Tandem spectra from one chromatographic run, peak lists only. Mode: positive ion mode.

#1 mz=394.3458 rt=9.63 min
97.066:21
124.084:23
140.903:21
170.995:23
215.101:25
217.047:20
225.910:25
226.953:19
323.261:23
338.034:22
347.318:20
351.245:20
392.323:42
394.342:100

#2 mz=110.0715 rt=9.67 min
97.808:6
110.072:100

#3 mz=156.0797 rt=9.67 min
115.968:28
137.122:29
156.082:100

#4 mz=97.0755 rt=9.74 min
91.753:33
97.075:100

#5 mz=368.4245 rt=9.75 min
90.979:4
111.086:4
132.985:3
162.056:3
162.993:4
172.094:3
184.897:5
254.118:3
255.104:4
301.211:3
322.318:4
344.168:4
366.328:4
368.424:100

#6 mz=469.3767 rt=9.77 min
135.019:43
172.099:24
180.890:22
199.132:24
305.874:26
329.200:19
386.025:19
387.205:17
451.368:18
451.384:23
467.274:21
467.355:23
467.528:21
469.376:100

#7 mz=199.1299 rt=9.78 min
90.972:28
108.042:33
110.078:30
117.961:36
132.987:21
145.062:46
148.977:37
156.176:31
172.101:25
179.977:19
181.982:33
199.129:100

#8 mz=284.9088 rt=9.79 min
80.950:54
90.975:51
107.965:50
121.101:61
182.106:59
202.111:50
203.163:67
215.889:59
216.919:53
218.920:100
239.907:53
241.140:44
242.841:46
283.160:49

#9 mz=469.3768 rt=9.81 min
139.975:28
212.112:24
216.919:30
227.155:25
236.988:27
240.076:49
287.174:36
320.981:32
343.962:24
352.927:26
466.540:24
467.163:28
467.357:24
469.379:100

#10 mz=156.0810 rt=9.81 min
155.119:13
156.079:100
156.116:11
156.139:22

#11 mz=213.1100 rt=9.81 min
111.038:60
121.075:45
124.091:29
130.044:37
145.044:45
148.974:27
150.107:45
159.061:38
186.119:45
195.128:79
195.160:57
197.120:58
213.110:100

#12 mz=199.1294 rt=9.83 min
82.946:25
90.978:25
103.011:29
108.042:11
148.974:34
157.990:31
158.963:31
174.990:34
177.000:37
184.825:4
199.129:100

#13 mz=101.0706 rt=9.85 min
82.432:5
101.070:100

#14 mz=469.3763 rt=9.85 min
80.950:40
106.950:40
117.088:40
123.045:31
132.987:28
197.930:26
204.120:30
211.201:26
254.099:30
274.890:34
288.940:32
332.842:29
466.533:30
469.376:100

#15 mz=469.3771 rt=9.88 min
104.969:19
173.150:20
218.914:17
221.143:15
231.188:15
270.308:18
280.168:19
287.181:25
336.935:18
351.200:17
367.200:17
461.252:16
467.442:23
469.372:100

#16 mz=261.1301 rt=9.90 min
153.024:6
158.961:3
161.101:9
163.113:5
167.082:7
186.111:6
189.087:2
189.202:5
190.116:6
200.126:6
238.008:4
246.120:7
259.172:6
261.130:100

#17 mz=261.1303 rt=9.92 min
90.980:9
123.081:7
124.084:3
161.078:7
161.098:8
189.085:3
193.003:4
204.100:7
204.145:5
215.043:6
231.142:3
246.136:12
258.881:7
261.130:100

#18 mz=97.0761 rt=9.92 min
96.064:8
97.076:100

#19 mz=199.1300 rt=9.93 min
91.029:13
115.086:32
133.970:23
139.085:16
148.976:23
150.976:16
158.976:19
172.036:20
172.216:22
182.047:21
182.095:21
199.129:100

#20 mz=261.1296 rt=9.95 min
86.091:15
118.093:13
151.110:11
162.099:13
164.082:16
201.126:12
204.100:11
220.154:14
221.954:10
237.180:11
238.880:12
240.952:15
259.217:11
261.131:100

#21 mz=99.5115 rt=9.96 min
76.932:15
79.016:28
83.015:26
88.005:32
88.023:56
88.066:19
89.005:28
89.026:23
96.006:29
97.009:100
97.026:73
98.007:48

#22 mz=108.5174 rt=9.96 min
87.003:11
89.009:19
96.012:14
97.009:13
98.013:100
98.038:12
99.015:12
99.943:11
99.995:3
100.008:7
107.015:13

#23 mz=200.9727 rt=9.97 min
100.080:29
138.972:43
140.950:26
141.044:28
141.099:35
155.975:83
156.978:34
157.927:26
159.944:48
160.990:27
176.967:28
177.955:37
182.961:64
200.974:100

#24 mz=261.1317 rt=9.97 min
90.974:41
95.048:34
137.962:36
156.887:51
159.098:45
166.102:36
201.882:50
203.090:34
210.921:37
214.912:41
229.866:39
238.926:35
250.937:41
261.131:100

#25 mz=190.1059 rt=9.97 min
85.947:38
95.050:41
125.965:36
130.089:56
135.116:38
140.950:50
147.969:51
149.001:34
154.969:70
155.023:49
172.975:52
175.114:43
179.998:43
190.103:100

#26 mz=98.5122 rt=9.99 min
77.998:5
79.017:19
87.004:100
87.025:7
88.004:9
88.024:43
89.009:11
89.897:6
90.008:6
90.949:6
96.009:67
97.009:11

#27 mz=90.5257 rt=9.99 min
77.998:7
79.018:37
80.037:7
86.897:4
87.003:6
88.023:100
89.001:8
89.020:7

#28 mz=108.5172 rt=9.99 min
79.900:9
86.004:13
87.005:24
88.023:11
89.009:17
89.963:19
90.946:24
95.028:14
96.010:13
97.029:15
98.014:100
99.013:15
100.943:10
101.007:13

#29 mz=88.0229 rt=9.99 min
87.005:100
88.003:43
88.022:55
88.085:31

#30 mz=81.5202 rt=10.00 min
79.018:100
79.178:10
79.518:33

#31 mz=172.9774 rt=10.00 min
88.048:18
113.939:18
118.974:19
130.967:52
130.993:19
131.929:33
131.950:52
140.954:20
140.976:18
148.976:100
149.942:45
154.970:35
159.987:19
172.976:96

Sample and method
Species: Homo sapiens
MS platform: maXis
Clinical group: healthy
Material: skin swab, Foot
Treatment: personal products before study
Time: week 0
Method: C18 positive ESI, maXis Q-TOF
Study: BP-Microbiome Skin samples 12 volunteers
